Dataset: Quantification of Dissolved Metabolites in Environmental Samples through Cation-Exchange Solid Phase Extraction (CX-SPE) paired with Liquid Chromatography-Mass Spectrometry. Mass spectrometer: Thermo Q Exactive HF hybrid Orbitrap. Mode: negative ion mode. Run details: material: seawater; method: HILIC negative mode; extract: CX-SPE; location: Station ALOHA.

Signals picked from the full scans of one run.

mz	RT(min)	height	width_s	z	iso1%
750.744	0.05	2.2e5	5	-	-
748.747	0.05	2.1e5	5	-	-
752.740	0.05	1.1e5	5	-	-
225.046	0.06	2.9e5	4	-	-
211.280	0.06	2.1e5	4	-	-
197.015	0.06	1.9e5	4	-	-
212.874	0.06	1.9e5	4	-	-
224.038	0.06	1.8e5	5	-	-
242.049	0.06	1.5e5	5	-	-
198.022	0.06	1.4e5	4	-	-
148.112	0.06	1.2e5	4	-	-
135.035	0.06	8.5e4	4	-	-
754.737	0.06	5.4e4	6	-	-
91.980	0.06	5.3e4	4	-	-
172.007	0.06	5.0e4	6	-	-
155.004	0.06	4.7e4	5	-	-
97.028	0.06	4.6e4	4	-	-
244.065	0.08	3.4e5	5	-	-
80.000	0.10	2.1e5	5	-	-
97.003	0.10	8.0e4	6	-	-
83.000	0.10	7.4e4	5	-	-
106.016	0.10	5.2e4	5	-	-
85.003	0.10	5.0e4	11	-	-
82.953	0.13	2.7e5	4	-	-
72.992	0.13	2.2e5	12	-	-
101.035	0.13	1.0e5	6	-	-
98.955	0.13	8.1e4	7	-	-
63.991	0.13	7.9e4	8	-	-
129.018	0.13	7.4e4	13	-	-
115.920	0.13	7.1e4	3	-	-
93.018	0.13	6.4e4	10	-	-
68.024	0.13	5.7e4	10	-	-
116.034	0.13	5.5e4	12	-	-
115.003	0.14	2.6e5	17	-	-
97.040	0.14	2.5e5	12	-	-
88.003	0.14	2.0e5	7	-	-
113.035	0.14	1.5e5	13	-	-
87.019	0.14	1.4e5	10	-	-
112.014	0.14	1.3e5	12	-	-
100.003	0.14	8.2e4	14	-	-
118.932	0.14	5.3e4	4	-	-
112.998	0.16	2.6e5	16	-	-
111.019	0.16	1.5e5	13	-	-
82.960	0.16	8.5e4	8	-	-
199.073	0.16	7.4e4	5	-	-
92.032	0.16	7.2e4	13	-	-
200.057	0.16	6.5e4	8	-	-
167.836	0.16	6.2e4	10	-	-
198.954	0.16	5.0e4	12	-	-
122.035	0.17	3.4e5	8	-	-
147.067	0.17	3.2e5	7	-	-
124.051	0.17	3.2e5	13	-	-
186.078	0.17	2.7e5	7	-	-
138.066	0.17	2.5e5	7	-	-
107.024	0.17	2.4e5	8	-	-
177.078	0.17	2.3e5	7	-	-
93.008	0.17	2.2e5	10	-	-
116.024	0.17	1.8e5	8	-	-
121.040	0.17	1.7e5	10	-	-
134.071	0.17	1.5e5	7	-	-
161.083	0.17	1.4e5	9	-	-
187.062	0.17	1.3e5	24	-	-
127.050	0.17	1.3e5	13	-	-
133.040	0.17	1.2e5	12	-	-
161.046	0.17	1.2e5	7	-	-
104.024	0.17	1.1e5	10	-	-
185.083	0.17	1.1e5	8	-	-
135.056	0.17	1.1e5	12	-	-
84.019	0.17	1.1e5	9	-	-
119.024	0.17	1.1e5	9	-	-
125.035	0.17	1.0e5	15	-	-
107.037	0.17	1.0e5	7	-	-
89.023	0.17	9.0e4	37	-	-
148.062	0.17	8.6e4	7	-	-
228.089	0.17	7.8e4	8	-	-
79.029	0.17	7.6e4	8	-	-
139.050	0.17	7.6e4	22	-	-
120.019	0.17	7.2e4	10	-	-
146.054	0.17	6.6e4	8	-	-
176.082	0.17	6.5e4	10	-	-
94.004	0.17	6.3e4	14	-	-
230.105	0.17	6.2e4	7	-	-
147.030	0.17	5.9e4	8	-	-
178.073	0.17	5.7e4	8	-	-
218.105	0.17	5.2e4	12	-	-
205.073	0.17	5.1e4	6	-	-
128.009	0.17	4.9e4	11	-	-
158.008	0.19	3.2e5	97	-	-
73.028	0.19	3.0e5	150	-	-
98.024	0.19	2.4e5	213	-	-
96.008	0.19	2.1e5	49	-	-
114.019	0.19	1.5e5	24	-	-
224.013	0.19	1.1e5	84	-	-
167.053	0.19	9.6e4	6	-	-
129.055	0.19	8.0e4	83	-	-
144.975	0.19	7.6e4	22	-	-
115.014	0.19	5.8e4	12	-	-
96.044	0.19	4.8e4	9	-	-
112.003	0.19	4.5e4	12	-	-
159.067	0.21	3.8e5	7	-	-
150.067	0.21	3.4e5	7	-	-
135.067	0.21	2.1e5	7	-	-
123.067	0.21	1.8e5	11	-	-
137.035	0.21	1.3e5	29	-	-
109.051	0.21	1.3e5	7	-	-
110.024	0.21	1.2e5	34	-	-
216.089	0.21	1.2e5	12	-	-
174.078	0.21	1.2e5	12	-	-
160.062	0.21	1.1e5	10	-	-
146.035	0.21	8.9e4	7	-	-
98.035	0.21	8.7e4	14	-	-
188.094	0.21	8.0e4	10	-	-
151.062	0.21	7.8e4	9	-	-
140.046	0.21	7.5e4	8	-	-
69.045	0.21	7.3e4	21	-	-
137.046	0.21	7.2e4	8	-	-
150.030	0.21	6.1e4	13	-	-
126.030	0.21	5.3e4	28	-	-
189.089	0.21	5.1e4	7	-	-
127.075	0.21	4.6e4	29	-	-
227.105	0.21	4.5e4	10	-	-
83.043	0.21	4.5e4	9	-	-
164.046	0.22	7.0e4	12	-	-
101.023	0.24	9.0e4	47	-	-
166.014	0.24	4.6e4	8	-	-
122.967	0.26	1.9e5	76	-	-
61.115	0.26	1.8e5	10	-	-
143.071	0.26	5.6e4	36	-	-
126.904	0.26	4.5e4	28	-	-
225.077	0.27	4.8e4	63	-	-
228.932	0.27	4.8e4	67	-	-
61.027	0.29	8.5e4	20	-	-
61.998	0.29	7.9e4	58	-	-
61.036	0.29	6.7e4	44	-	-
100.985	0.30	3.5e5	307	-	-
100.039	0.30	2.4e5	83	-	-
312.012	0.30	1.0e5	23	-	-
166.957	0.30	8.5e4	35	-	-
162.959	0.30	7.3e4	31	-	-
283.629	0.30	7.2e4	78	-	-
420.171	0.30	5.4e4	50	-	-
312.173	0.30	4.8e4	16	-	-
72.008	0.32	2.6e5	53	-	-
61.017	0.32	1.4e5	14	-	-
61.004	0.32	6.6e4	19	-	-
239.140	0.34	1.3e5	76	-	-
157.011	0.34	5.1e4	30	-	-
188.939	0.35	9.8e4	38	-	-
241.218	0.35	4.4e4	11	-	-
152.035	0.37	5.2e4	67	-	-
155.035	0.40	6.1e4	27	-	-
122.024	0.40	5.8e4	35	-	-
176.057	0.40	4.5e4	9	-	-
339.905	0.42	6.2e4	58	-	-
227.372	0.43	5.3e4	7	-	-
167.053	0.45	1.4e5	32	-	-
272.019	0.46	1.7e5	76	-	-
117.091	0.46	9.4e4	50	-	-
93.045	0.46	5.7e4	10	-	-
134.046	0.46	4.7e4	39	-	-
90.009	0.48	2.5e5	13	-	-
93.008	0.48	2.4e5	10	-	-
94.004	0.48	5.2e4	7	-	-
76.003	0.48	5.1e4	13	-	-
216.089	0.50	1.0e5	19	-	-
164.035	0.50	4.8e4	76	-	-
61.002	0.51	2.3e5	5	-	-
227.366	0.51	5.3e4	6	-	-
157.086	0.53	6.1e4	77	-	-
229.063	0.54	7.2e4	43	-	-
115.006	0.54	5.1e4	40	-	-
128.034	0.56	1.2e5	53	-	-
196.064	0.56	1.1e5	55	-	-
211.074	0.59	8.1e4	36	-	-
255.100	0.59	4.7e4	8	-	-
473.283	0.62	7.7e4	82	-	-
165.041	0.62	5.8e4	22	-	-
227.355	0.62	5.1e4	8	-	-
96.976	0.64	3.4e5	42	-	-
152.071	0.65	5.8e4	34	-	-
151.051	0.65	4.6e4	47	-	-
61.027	0.67	7.7e4	20	-	-
76.987	0.70	1.5e5	16	-	-
123.019	0.70	7.8e4	23	-	-
76.003	0.70	7.2e4	15	-	-
159.030	0.70	4.4e4	38	-	-
378.146	0.73	6.0e4	40	-	-
178.054	0.75	5.8e4	28	-	-
199.062	0.75	5.0e4	61	-	-
257.240	0.75	4.8e4	70	-	-
250.145	0.76	6.2e4	34	-	-
147.031	0.76	4.8e4	40	-	-
122.035	0.78	3.6e5	19	-	-
175.062	0.78	2.9e5	30	-	-
65.997	0.78	2.7e5	20	-	-
108.019	0.78	2.4e5	8	-	-
135.067	0.78	2.3e5	36	-	-
134.072	0.78	2.2e5	6	-	-
173.083	0.78	2.1e5	48	-	-
149.046	0.78	1.9e5	20	-	-
69.008	0.78	1.8e5	4	-	-
119.060	0.78	1.8e5	8	-	-
67.029	0.78	1.7e5	17	-	-
160.062	0.78	1.3e5	12	-	-
104.024	0.78	1.1e5	8	-	-
94.029	0.78	1.0e5	42	-	-
94.040	0.78	8.1e4	9	-	-
176.082	0.78	7.8e4	27	-	-
79.029	0.78	7.6e4	15	-	-
193.073	0.78	5.3e4	61	-	-
141.066	0.78	4.6e4	31	-	-
97.003	0.78	4.6e4	26	-	-
139.062	0.78	4.5e4	8	-	-
202.073	0.79	1.4e5	23	-	-
191.057	0.79	5.5e4	23	-	-
238.128	0.81	7.2e4	15	-	-
212.018	0.81	7.0e4	56	-	-
239.113	0.81	5.3e4	73	-	-
143.034	0.82	1.0e5	82	-	-
205.050	0.82	4.8e4	37	-	-
169.052	0.84	7.3e4	18	-	-
136.991	0.84	6.8e4	37	-	-
93.028	0.84	5.1e4	6	-	-
231.100	0.84	4.8e4	7	-	-
240.089	0.87	4.5e4	26	-	-
122.035	0.89	2.8e5	18	-	-
162.067	0.89	2.3e5	28	-	-
146.072	0.89	2.1e5	47	-	-
116.024	0.89	2.1e5	15	-	-
172.062	0.89	2.0e5	47	-	-
189.078	0.89	2.0e5	36	-	-
198.078	0.89	2.0e5	23	-	-
210.078	0.89	1.1e5	24	-	-
108.039	0.89	7.9e4	24	-	-
110.939	0.89	6.4e4	38	-	-
117.045	0.89	6.4e4	23	-	-
172.051	0.89	5.4e4	7	-	-
91.039	0.89	5.3e4	35	-	-
227.336	0.89	5.2e4	7	-	-
255.100	0.89	5.0e4	26	-	-
205.073	0.89	5.0e4	46	-	-
178.062	0.89	5.0e4	45	-	-
197.083	0.89	4.9e4	51	-	-
178.073	0.89	4.9e4	31	-	-
147.056	0.89	4.9e4	26	-	-
144.056	0.90	2.1e5	28	-	-
191.094	0.90	9.8e4	29	-	-
158.072	0.90	7.9e4	14	-	-
156.066	0.90	7.7e4	78	-	-
203.093	0.90	7.1e4	36	-	-
115.014	0.90	5.3e4	15	-	-
214.081	0.92	2.2e5	17	1	15
110.024	0.93	1.0e5	17	-	-
227.105	0.93	8.6e4	10	-	-
241.085	0.93	4.5e4	24	-	-
265.157	0.93	4.5e4	65	-	-
167.053	0.95	1.4e5	13	-	-
95.975	0.95	1.3e5	120	-	-
227.331	0.96	5.2e4	8	-	-
228.205	0.96	4.8e4	27	-	-
210.932	0.98	4.9e4	34	-	-
61.115	1.01	1.6e5	23	-	-
147.019	1.01	5.4e4	76	-	-
185.083	1.03	1.3e5	29	-	-
200.094	1.03	1.3e5	23	-	-
183.067	1.03	1.2e5	14	-	-
160.051	1.04	1.5e5	13	-	-
156.056	1.04	1.1e5	4	-	-
158.046	1.04	9.9e4	23	-	-
174.067	1.04	7.8e4	9	-	-
228.089	1.04	7.8e4	8	-	-
199.073	1.04	6.5e4	35	-	-
229.084	1.04	5.9e4	34	-	-
158.054	1.04	4.8e4	7	-	-
61.115	1.07	1.4e5	8	-	-
167.053	1.07	1.2e5	8	-	-
227.322	1.07	5.6e4	8	-	-
162.078	1.11	1.8e5	9	-	-
190.073	1.11	1.2e5	9	-	-
215.093	1.11	4.8e4	11	-	-
196.064	1.14	1.1e5	26	-	-
251.105	1.14	4.8e4	35	-	-
61.036	1.15	5.8e4	19	-	-
355.099	1.17	1.6e5	108	-	-
119.034	1.17	6.8e4	9	-	-
227.317	1.17	4.7e4	10	-	-
172.957	1.18	2.5e5	77	-	-
154.947	1.18	1.2e5	69	-	-
238.109	1.20	2.5e5	81	-	-
126.030	1.23	4.8e4	6	-	-
248.055	1.25	1.2e5	32	-	-
208.934	1.25	8.7e4	40	-	-
337.907	1.26	1.1e5	69	-	-
109.051	1.26	1.1e5	10	-	-
187.073	1.26	7.1e4	11	-	-
176.057	1.26	6.1e4	10	-	-
226.010	1.26	5.8e4	76	-	-
100.960	1.26	5.4e4	74	-	-
421.169	1.26	5.4e4	42	-	-
82.960	1.26	5.0e4	8	-	-
115.050	1.26	4.9e4	14	-	-
76.987	1.28	1.3e5	7	-	-
104.024	1.28	1.2e5	10	-	-
339.200	1.28	1.0e5	88	-	-
132.867	1.28	9.2e4	69	-	-
184.109	1.28	8.6e4	83	-	-
61.027	1.28	7.5e4	9	-	-
146.046	1.28	7.0e4	11	-	-
94.004	1.28	5.2e4	11	-	-
199.098	1.28	5.2e4	73	-	-
175.062	1.29	3.2e5	9	-	-
198.078	1.29	3.1e5	7	-	-
177.078	1.29	3.0e5	12	-	-
162.067	1.29	3.0e5	9	-	-
144.056	1.29	3.0e5	9	-	-
172.062	1.29	2.9e5	9	-	-
146.072	1.29	2.9e5	7	-	-
173.083	1.29	2.7e5	14	-	-
189.078	1.29	2.7e5	9	-	-
162.078	1.29	2.6e5	7	-	-
135.067	1.29	2.6e5	9	-	-
89.013	1.29	2.2e5	6	-	-
185.083	1.29	2.1e5	7	-	-
190.073	1.29	2.0e5	7	-	-
202.073	1.29	1.8e5	13	-	-
184.062	1.29	1.8e5	10	-	-
174.078	1.29	1.8e5	7	-	-
187.062	1.29	1.7e5	11	-	-
133.040	1.29	1.7e5	7	-	-
160.051	1.29	1.7e5	7	-	-
156.056	1.29	1.6e5	4	-	-
183.067	1.29	1.6e5	20	-	-
216.089	1.29	1.5e5	9	-	-
173.046	1.29	1.4e5	11	-	-
160.062	1.29	1.4e5	7	-	-
201.078	1.29	1.4e5	8	-	-
165.078	1.29	1.4e5	19	-	-
188.094	1.29	1.4e5	9	-	-
199.073	1.29	1.3e5	4	-	-
135.056	1.29	1.3e5	12	-	-
158.046	1.29	1.3e5	9	-	-
158.072	1.29	1.3e5	7	-	-
174.067	1.29	1.2e5	6	-	-
191.094	1.29	1.2e5	7	-	-
148.062	1.29	1.2e5	12	-	-
115.029	1.29	1.1e5	8	-	-
117.045	1.29	1.1e5	8	-	-
204.089	1.29	1.1e5	7	-	-
147.031	1.29	1.1e5	6	-	-
188.057	1.29	1.0e5	9	-	-
164.082	1.29	1.0e5	22	-	-
142.040	1.29	1.0e5	6	-	-
95.060	1.29	9.8e4	7	-	-
230.105	1.29	9.7e4	12	-	-
155.035	1.29	9.6e4	9	-	-
218.105	1.29	9.4e4	6	-	-
237.090	1.29	9.3e4	14	-	-
229.084	1.29	8.7e4	8	-	-
176.082	1.29	8.5e4	6	-	-
243.100	1.29	8.3e4	18	-	-
149.083	1.29	8.0e4	8	-	-
227.105	1.29	7.4e4	7	-	-
191.057	1.29	7.3e4	9	-	-
170.047	1.29	7.3e4	8	-	-
176.094	1.29	7.2e4	8	-	-
199.062	1.29	7.0e4	6	-	-
189.089	1.29	6.8e4	8	-	-
187.098	1.29	6.4e4	12	-	-
96.044	1.29	6.3e4	8	-	-
201.089	1.29	6.2e4	10	-	-
193.073	1.29	6.1e4	11	-	-
137.046	1.29	5.8e4	14	-	-
138.030	1.29	5.6e4	10	-	-
178.062	1.29	5.5e4	9	-	-
119.048	1.29	5.3e4	6	-	-
242.105	1.29	5.2e4	9	-	-
141.066	1.29	5.1e4	10	-	-
151.051	1.29	4.9e4	9	-	-
240.089	1.29	4.7e4	7	-	-
255.100	1.29	4.6e4	8	-	-
170.028	1.29	4.5e4	5	-	-
227.310	1.32	5.8e4	11	-	-
170.082	1.32	5.4e4	20	-	-
122.035	1.34	3.6e5	10	-	-
95.024	1.34	3.3e5	10	-	-
107.024	1.34	3.0e5	10	-	-
138.066	1.34	2.9e5	10	-	-
93.008	1.34	2.6e5	9	-	-
123.067	1.34	2.4e5	14	-	-
116.024	1.34	2.3e5	9	-	-
108.019	1.34	2.2e5	7	-	-
67.029	1.34	2.1e5	10	-	-
134.071	1.34	2.0e5	10	-	-
161.046	1.34	1.4e5	12	-	-
107.037	1.34	1.3e5	11	-	-
79.029	1.34	1.1e5	7	-	-
84.019	1.34	1.1e5	8	-	-
228.089	1.34	9.8e4	8	-	-
110.043	1.34	9.7e4	12	-	-
151.062	1.34	9.4e4	10	-	-
